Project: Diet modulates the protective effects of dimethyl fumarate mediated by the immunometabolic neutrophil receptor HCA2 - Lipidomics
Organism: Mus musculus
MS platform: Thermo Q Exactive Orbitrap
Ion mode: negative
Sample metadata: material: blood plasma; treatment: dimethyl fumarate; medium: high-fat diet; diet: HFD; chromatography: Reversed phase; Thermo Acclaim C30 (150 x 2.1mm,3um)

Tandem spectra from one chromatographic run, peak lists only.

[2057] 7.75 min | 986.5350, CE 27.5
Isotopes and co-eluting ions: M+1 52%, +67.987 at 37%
pic 91.9722 / 7
pic 91.9782 / 9
pic 112.9871 / 100
pic 672.0911 / 5
pic 805.1296 / 4

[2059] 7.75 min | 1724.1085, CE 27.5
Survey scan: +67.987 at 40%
pic 140.3050 / 26
pic 252.0212 / 36
pic 279.1176 / 38
pic 279.2335 / 45
pic 303.2336 / 100
pic 304.2380 / 40
pic 318.1664 / 40
pic 346.5837 / 42
pic 782.5287 / 61

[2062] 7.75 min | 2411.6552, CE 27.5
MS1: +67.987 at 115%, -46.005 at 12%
pic 174.6147 / 8
pic 188.2702 / 8
pic 198.3105 / 10
pic 202.6162 / 9
pic 213.2264 / 11
pic 253.2188 / 15
pic 279.2338 / 98
pic 284.8618 / 10
pic 299.9933 / 12
pic 303.2330 / 100
pic 365.8435 / 11
pic 740.5241 / 24
pic 790.5378 / 38
pic 832.7276 / 15
pic 981.3010 / 18
pic 1760.0400 / 16

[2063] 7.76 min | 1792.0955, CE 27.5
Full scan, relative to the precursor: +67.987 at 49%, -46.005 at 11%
pic 138.4115 / 56
pic 143.6197 / 59
pic 176.0886 / 62
pic 238.4493 / 63
pic 571.0944 / 92
pic 575.1697 / 94
pic 846.7814 / 100

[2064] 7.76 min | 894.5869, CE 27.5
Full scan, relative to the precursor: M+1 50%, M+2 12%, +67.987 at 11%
pic 77.0116 / 5
pic 86.9584 / 5
pic 89.0252 / 100
pic 91.9710 / 16
pic 91.9774 / 64
pic 100.9494 / 5
pic 303.2337 / 14
pic 485.0421 / 7
pic 787.9924 / 7
pic 875.3845 / 8

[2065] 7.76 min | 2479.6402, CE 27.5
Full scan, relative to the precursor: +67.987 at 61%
pic 184.1287 / 51
pic 190.5388 / 47
pic 192.5907 / 49
pic 195.2959 / 54
pic 202.4845 / 59
pic 270.6986 / 68
pic 279.2324 / 83
pic 440.1175 / 77
pic 561.3311 / 88
pic 896.7377 / 88
pic 896.9324 / 88
pic 1261.2897 / 95
pic 1536.3185 / 100

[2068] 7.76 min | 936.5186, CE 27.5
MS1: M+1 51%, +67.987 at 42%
pic 91.9712 / 17
pic 91.9776 / 63
pic 112.9871 / 100
pic 192.8679 / 7
pic 434.7092 / 7
pic 473.9080 / 7
pic 746.4957 / 8
pic 778.0547 / 7

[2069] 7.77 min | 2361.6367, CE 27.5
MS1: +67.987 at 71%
pic 164.2483 / 15
pic 192.0065 / 15
pic 213.9264 / 16
pic 253.2180 / 36
pic 279.2338 / 100
pic 303.2334 / 18
pic 315.1612 / 20
pic 341.3676 / 19
pic 461.5631 / 20
pic 740.5304 / 31
pic 922.3934 / 27
pic 1412.4464 / 32
pic 1797.9556 / 28
pic 2285.9089 / 31

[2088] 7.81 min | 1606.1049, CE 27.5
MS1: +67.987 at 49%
pic 168.0442 / 7
pic 169.0567 / 5
pic 253.2177 / 21
pic 273.2274 / 6
pic 275.6052 / 6
pic 279.2331 / 100
pic 280.2362 / 20
pic 303.2330 / 66
pic 740.5237 / 17
pic 741.5231 / 10
pic 790.5349 / 9
pic 915.8007 / 8

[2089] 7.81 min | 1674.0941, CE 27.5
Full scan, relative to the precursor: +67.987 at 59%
pic 150.9044 / 60
pic 154.8419 / 51
pic 171.1741 / 46
pic 182.9064 / 66
pic 196.1677 / 76
pic 204.9310 / 56
pic 216.6824 / 64
pic 330.2445 / 88
pic 499.2081 / 94
pic 1152.4243 / 100
pic 1240.0103 / 94
pic 1258.4020 / 99

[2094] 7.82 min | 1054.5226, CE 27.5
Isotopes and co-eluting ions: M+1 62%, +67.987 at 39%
pic 91.9710 / 13
pic 91.9760 / 44
pic 112.9870 / 100
pic 161.9008 / 10
pic 264.2350 / 10
pic 391.3055 / 10
pic 440.2624 / 9
pic 486.8004 / 10
pic 548.4178 / 11
pic 585.4796 / 10
pic 713.6105 / 12
pic 778.7892 / 11

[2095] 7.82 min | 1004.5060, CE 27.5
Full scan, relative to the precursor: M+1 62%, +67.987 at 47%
pic 91.9753 / 72
pic 112.9871 / 100
pic 270.2975 / 13
pic 487.5125 / 14
pic 743.9532 / 15

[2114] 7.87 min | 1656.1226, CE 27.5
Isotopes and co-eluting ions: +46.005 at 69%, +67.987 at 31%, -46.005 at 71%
pic 121.5127 / 39
pic 220.2386 / 61
pic 272.8699 / 64
pic 279.2342 / 89
pic 303.2336 / 100
pic 362.8434 / 66
pic 467.6092 / 70
pic 603.4113 / 80
pic 861.2179 / 92
pic 979.1555 / 78
pic 1094.9559 / 78
pic 1296.0161 / 86

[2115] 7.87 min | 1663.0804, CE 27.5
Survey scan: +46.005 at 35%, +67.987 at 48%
pic 164.3305 / 8
pic 170.9703 / 7
pic 241.0117 / 37
pic 255.2342 / 34
pic 257.5326 / 9
pic 303.2332 / 41
pic 391.2267 / 23
pic 404.6773 / 12
pic 553.2800 / 29
pic 706.8880 / 15
pic 857.5195 / 100
pic 858.5210 / 71
pic 1330.8550 / 15

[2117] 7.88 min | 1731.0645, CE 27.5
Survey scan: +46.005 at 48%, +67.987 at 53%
pic 128.3470 / 10
pic 145.6160 / 10
pic 202.6332 / 12
pic 210.3596 / 13
pic 231.2438 / 13
pic 235.1189 / 14
pic 241.0134 / 18
pic 255.2343 / 18
pic 280.4974 / 14
pic 303.2336 / 18
pic 389.4449 / 17
pic 857.5204 / 100
pic 858.5421 / 35

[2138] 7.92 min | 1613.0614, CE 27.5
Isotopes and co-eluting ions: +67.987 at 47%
pic 121.6080 / 20
pic 127.2316 / 23
pic 136.5015 / 23
pic 167.6005 / 26
pic 255.2340 / 37
pic 269.2274 / 31
pic 280.2403 / 35
pic 857.5164 / 100
pic 907.8918 / 38
pic 955.1913 / 39

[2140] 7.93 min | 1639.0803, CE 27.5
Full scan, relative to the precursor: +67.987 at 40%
pic 152.9971 / 12
pic 223.0009 / 14
pic 234.7056 / 6
pic 241.0126 / 46
pic 245.4391 / 7
pic 255.2335 / 39
pic 297.0388 / 7
pic 303.2338 / 35
pic 391.2258 / 25
pic 392.2307 / 7
pic 553.2804 / 19
pic 857.5186 / 100
pic 858.5259 / 85
pic 883.5298 / 10
pic 1462.8740 / 10
pic 1543.2361 / 10

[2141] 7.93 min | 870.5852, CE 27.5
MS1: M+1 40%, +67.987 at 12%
pic 67.0948 / 5
pic 73.9687 / 4
pic 89.0250 / 100
pic 91.9725 / 12
pic 91.9783 / 13
pic 120.9214 / 5
pic 187.1499 / 6
pic 209.9635 / 5
pic 256.7893 / 6
pic 279.2332 / 21

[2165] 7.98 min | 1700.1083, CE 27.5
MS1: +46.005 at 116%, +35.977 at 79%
pic 125.6934 / 48
pic 143.9965 / 50
pic 156.2016 / 55
pic 158.4793 / 60
pic 813.3638 / 100
pic 1688.3488 / 100

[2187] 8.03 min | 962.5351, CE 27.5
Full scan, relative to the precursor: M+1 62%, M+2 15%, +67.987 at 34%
pic 91.9729 / 29
pic 91.9794 / 11
pic 112.9871 / 100
pic 148.0341 / 4
pic 486.7513 / 6
pic 507.6673 / 4

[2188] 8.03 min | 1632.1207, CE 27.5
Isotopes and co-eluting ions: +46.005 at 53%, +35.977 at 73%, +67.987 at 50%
pic 114.9250 / 9
pic 117.4513 / 9
pic 126.9447 / 9
pic 130.4225 / 10
pic 154.1918 / 10
pic 275.5146 / 17
pic 279.2332 / 100
pic 280.2364 / 17
pic 303.2318 / 20
pic 304.2361 / 15
pic 329.2492 / 23
pic 451.6330 / 16
pic 540.1470 / 23
pic 766.5381 / 22

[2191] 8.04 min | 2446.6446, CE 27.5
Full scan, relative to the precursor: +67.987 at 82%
pic 168.6532 / 13
pic 170.6523 / 12
pic 281.2489 / 26
pic 303.2326 / 27
pic 354.5519 / 18
pic 414.9784 / 21
pic 543.8427 / 20
pic 606.0047 / 22
pic 746.6010 / 23
pic 883.5392 / 100
pic 918.0915 / 20
pic 1315.8401 / 22
pic 1628.4183 / 25
pic 2036.4457 / 29

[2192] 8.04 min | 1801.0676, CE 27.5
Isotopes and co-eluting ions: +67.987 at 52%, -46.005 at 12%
pic 152.6156 / 6
pic 172.1102 / 7
pic 241.0126 / 13
pic 273.6582 / 11
pic 281.2478 / 10
pic 303.2318 / 8
pic 532.9051 / 10
pic 685.1885 / 11
pic 841.9908 / 12
pic 883.5323 / 100
pic 913.8817 / 11
pic 1428.1660 / 13
pic 1692.1740 / 14

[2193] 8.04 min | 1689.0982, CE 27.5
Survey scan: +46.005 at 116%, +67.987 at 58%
pic 118.1132 / 18
pic 118.4812 / 21
pic 130.0036 / 23
pic 146.0541 / 19
pic 161.4723 / 25
pic 162.8274 / 26
pic 163.5523 / 24
pic 189.8566 / 27
pic 213.4179 / 28
pic 241.0133 / 33
pic 253.6429 / 31
pic 281.2478 / 56
pic 303.2333 / 47
pic 343.2117 / 29
pic 619.3782 / 33
pic 811.7934 / 43
pic 817.1782 / 37
pic 883.5348 / 100
pic 884.5371 / 64
pic 1100.0688 / 35
pic 1115.9884 / 38
pic 1258.9009 / 40

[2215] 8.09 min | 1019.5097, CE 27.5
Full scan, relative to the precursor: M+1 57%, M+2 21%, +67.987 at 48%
pic 73.9908 / 12
pic 91.9776 / 39
pic 152.9977 / 14
pic 241.0124 / 31
pic 281.2484 / 50
pic 303.2333 / 50
pic 307.2033 / 14
pic 429.1060 / 13
pic 579.2911 / 24
pic 883.5377 / 100

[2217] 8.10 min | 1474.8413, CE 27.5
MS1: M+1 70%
pic 113.0261 / 16
pic 158.0472 / 26
pic 168.8131 / 11
pic 225.7767 / 11
pic 299.8088 / 13
pic 306.0840 / 100
pic 316.2128 / 13
pic 395.2184 / 12
pic 1167.7584 / 15
pic 1240.3926 / 16
pic 1431.7037 / 15
pic 1474.8450 / 63

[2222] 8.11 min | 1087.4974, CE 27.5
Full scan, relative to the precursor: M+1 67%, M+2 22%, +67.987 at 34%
pic 91.9762 / 24
pic 100.0534 / 13
pic 241.0118 / 27
pic 262.9956 / 15
pic 303.2314 / 24
pic 417.2422 / 16
pic 444.7777 / 13
pic 472.0838 / 17
pic 579.2940 / 23
pic 623.6856 / 17
pic 883.5264 / 100

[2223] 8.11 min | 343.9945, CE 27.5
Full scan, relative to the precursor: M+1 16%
pic 61.9605 / 30
pic 77.0546 / 36
pic 91.9747 / 70
pic 160.0002 / 35
pic 188.9481 / 34
pic 256.0141 / 56
pic 300.0038 / 97
pic 343.9939 / 100

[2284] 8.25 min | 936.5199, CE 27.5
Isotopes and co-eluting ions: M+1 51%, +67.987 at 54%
pic 74.1070 / 5
pic 91.9747 / 48
pic 112.9871 / 100
pic 183.8175 / 6
pic 199.1308 / 5
pic 678.4666 / 7

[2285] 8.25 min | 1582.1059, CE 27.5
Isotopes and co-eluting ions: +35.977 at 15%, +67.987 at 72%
pic 109.9875 / 12
pic 119.8697 / 13
pic 124.4985 / 13
pic 125.9723 / 13
pic 138.4838 / 16
pic 157.7797 / 14
pic 205.3223 / 20
pic 255.2331 / 20
pic 265.6859 / 23
pic 277.2166 / 70
pic 278.2209 / 30
pic 279.2342 / 100
pic 280.2361 / 28
pic 406.2847 / 23
pic 544.1194 / 26
pic 548.4375 / 23
pic 764.2695 / 30
pic 1280.7913 / 28

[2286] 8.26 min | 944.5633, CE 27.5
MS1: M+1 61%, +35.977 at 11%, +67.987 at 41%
pic 91.9742 / 51
pic 94.1329 / 10
pic 111.8606 / 11
pic 112.9803 / 13
pic 112.9874 / 100
pic 116.0709 / 11
pic 273.8286 / 12
pic 440.4968 / 13
pic 484.5255 / 11
pic 649.3598 / 13
pic 723.5392 / 13
pic 762.5582 / 12

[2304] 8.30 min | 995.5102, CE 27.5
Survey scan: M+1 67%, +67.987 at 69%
pic 91.9727 / 100
pic 120.8891 / 38
pic 122.0337 / 35
pic 408.9387 / 38
pic 424.0278 / 41
pic 441.7567 / 39
pic 859.5329 / 63

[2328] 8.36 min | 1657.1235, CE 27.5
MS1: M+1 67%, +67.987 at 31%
pic 168.0434 / 9
pic 224.0695 / 6
pic 229.1965 / 5
pic 255.2333 / 96
pic 256.2366 / 17
pic 283.2436 / 45
pic 284.2473 / 11
pic 327.2333 / 100
pic 328.2372 / 29
pic 463.4920 / 4
pic 480.3101 / 29
pic 481.3091 / 5
pic 789.5963 / 6
pic 790.5366 / 40
pic 791.5410 / 34

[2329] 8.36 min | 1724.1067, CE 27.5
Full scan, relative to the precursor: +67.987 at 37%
pic 131.9211 / 45
pic 154.9828 / 51
pic 170.7881 / 53
pic 192.2428 / 57
pic 386.8050 / 79
pic 432.7995 / 72
pic 868.0915 / 89
pic 1558.3887 / 100

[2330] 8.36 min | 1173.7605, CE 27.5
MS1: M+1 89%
pic 91.9725 / 9
pic 91.9783 / 6
pic 104.0550 / 3
pic 140.1272 / 3
pic 239.1384 / 4
pic 257.1545 / 17
pic 268.1183 / 4
pic 605.3922 / 4
pic 641.1119 / 4
pic 955.6023 / 7
pic 1044.7203 / 4
pic 1173.7638 / 100

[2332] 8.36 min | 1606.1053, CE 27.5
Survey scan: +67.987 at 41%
pic 142.3077 / 10
pic 153.5275 / 13
pic 154.6196 / 10
pic 224.7409 / 13
pic 229.1933 / 11
pic 255.2340 / 85
pic 277.2169 / 100
pic 278.2212 / 13
pic 283.2455 / 17
pic 289.1085 / 14
pic 295.4718 / 13
pic 327.2330 / 74
pic 527.6096 / 16
pic 740.5270 / 21
pic 1561.6409 / 28

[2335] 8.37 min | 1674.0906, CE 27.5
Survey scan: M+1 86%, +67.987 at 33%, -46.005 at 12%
pic 159.4508 / 48
pic 388.6452 / 73
pic 480.3895 / 85
pic 483.6859 / 73
pic 486.4822 / 86
pic 573.9321 / 90
pic 659.0967 / 85
pic 744.5131 / 84
pic 845.2230 / 95
pic 1544.1207 / 100

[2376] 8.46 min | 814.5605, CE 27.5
pic 91.9746 / 6
pic 168.0441 / 5
pic 267.2327 / 39
pic 279.2328 / 100
pic 754.5392 / 4

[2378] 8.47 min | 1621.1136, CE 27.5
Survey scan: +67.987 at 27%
pic 112.9872 / 71
pic 119.9432 / 8
pic 123.8363 / 8
pic 125.9640 / 7
pic 126.6804 / 6
pic 127.9679 / 8
pic 168.0446 / 13
pic 229.4938 / 10
pic 235.3188 / 11
pic 279.2319 / 12
pic 321.1749 / 10
pic 371.7004 / 10
pic 667.3776 / 13
pic 687.5473 / 100
pic 706.0748 / 14
pic 841.5048 / 14
pic 1127.8263 / 16

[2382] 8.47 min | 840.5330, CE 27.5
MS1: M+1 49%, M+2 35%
pic 63.9719 / 11
pic 82.0230 / 11
pic 89.9201 / 12
pic 91.9723 / 13
pic 91.9772 / 32
pic 161.8804 / 13
pic 255.2340 / 100
pic 283.2438 / 49
pic 327.2333 / 67
pic 480.3063 / 16
pic 632.7283 / 17
pic 827.0203 / 18

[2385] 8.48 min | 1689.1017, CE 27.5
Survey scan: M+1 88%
pic 337.8129 / 69
pic 482.6704 / 69
pic 487.2737 / 74
pic 1656.7482 / 100

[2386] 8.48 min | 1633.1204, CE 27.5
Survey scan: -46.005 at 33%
pic 113.3059 / 54
pic 124.5631 / 49
pic 140.5461 / 52
pic 149.9398 / 49
pic 154.3734 / 51
pic 160.1287 / 51
pic 171.6278 / 53
pic 204.3372 / 52
pic 246.8355 / 56
pic 255.2355 / 89
pic 265.6882 / 71
pic 371.6241 / 70
pic 437.3440 / 74
pic 674.4713 / 86
pic 1016.9232 / 82
pic 1127.7717 / 100
pic 1498.7240 / 93

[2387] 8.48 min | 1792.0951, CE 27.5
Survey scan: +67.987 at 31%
pic 155.8268 / 53
pic 291.3559 / 73
pic 401.2775 / 64
pic 463.9453 / 76
pic 563.7872 / 70
pic 730.8695 / 80
pic 1597.2059 / 90
pic 1719.3011 / 100

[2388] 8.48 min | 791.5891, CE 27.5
pic 59.0137 / 4
pic 78.9595 / 5
pic 89.0250 / 19
pic 91.9735 / 6
pic 168.0442 / 16
pic 224.0703 / 11
pic 229.1964 / 9
pic 255.2334 / 100
pic 256.2368 / 51
pic 283.2431 / 33
pic 284.2469 / 27
pic 327.2332 / 52
pic 328.2369 / 50
pic 480.3105 / 8
pic 481.3132 / 7
pic 687.5402 / 8

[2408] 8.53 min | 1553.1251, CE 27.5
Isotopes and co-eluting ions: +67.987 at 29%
pic 168.0442 / 10
pic 327.2328 / 5
pic 687.5450 / 100

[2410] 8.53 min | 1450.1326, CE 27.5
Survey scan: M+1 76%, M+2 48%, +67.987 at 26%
pic 168.0442 / 12
pic 687.5464 / 100

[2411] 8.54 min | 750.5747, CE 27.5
pic 78.9594 / 5
pic 91.9744 / 15
pic 168.0442 / 13
pic 227.2023 / 60
pic 255.2333 / 100
pic 452.2791 / 5
pic 689.5494 / 5
pic 690.5584 / 31

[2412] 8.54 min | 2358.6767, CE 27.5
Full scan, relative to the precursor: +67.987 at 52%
pic 161.9160 / 4
pic 168.0438 / 6
pic 214.6177 / 5
pic 219.6468 / 5
pic 251.4048 / 6
pic 255.2328 / 6
pic 278.3677 / 5
pic 283.2438 / 6
pic 305.4236 / 5
pic 327.2329 / 12
pic 412.5070 / 6
pic 598.4003 / 6
pic 655.3112 / 7
pic 687.5458 / 100
pic 688.5495 / 18
pic 790.5426 / 12

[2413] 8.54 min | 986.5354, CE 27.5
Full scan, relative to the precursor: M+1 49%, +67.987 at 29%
pic 87.0219 / 6
pic 91.9740 / 78
pic 96.0009 / 5
pic 97.9378 / 6
pic 112.9871 / 100
pic 296.1963 / 6
pic 484.7185 / 9

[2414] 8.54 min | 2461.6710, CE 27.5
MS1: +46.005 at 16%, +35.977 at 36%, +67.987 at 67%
pic 192.0390 / 29
pic 222.5653 / 28
pic 255.2320 / 45
pic 283.2432 / 51
pic 327.2342 / 100
pic 480.3082 / 41
pic 599.5189 / 42
pic 621.9957 / 47
pic 790.5394 / 85
pic 888.6398 / 42
pic 1415.4047 / 43
pic 1637.9314 / 53
pic 1799.9196 / 48
pic 2216.1399 / 47

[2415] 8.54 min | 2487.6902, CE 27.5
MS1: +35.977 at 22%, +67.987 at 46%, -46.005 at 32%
pic 183.0567 / 22
pic 237.4612 / 25
pic 255.2345 / 55
pic 327.2333 / 100
pic 710.0296 / 41
pic 790.5422 / 50
pic 860.9209 / 38
pic 976.8431 / 39
pic 1266.7294 / 35
pic 1443.4387 / 39
pic 1500.8634 / 37
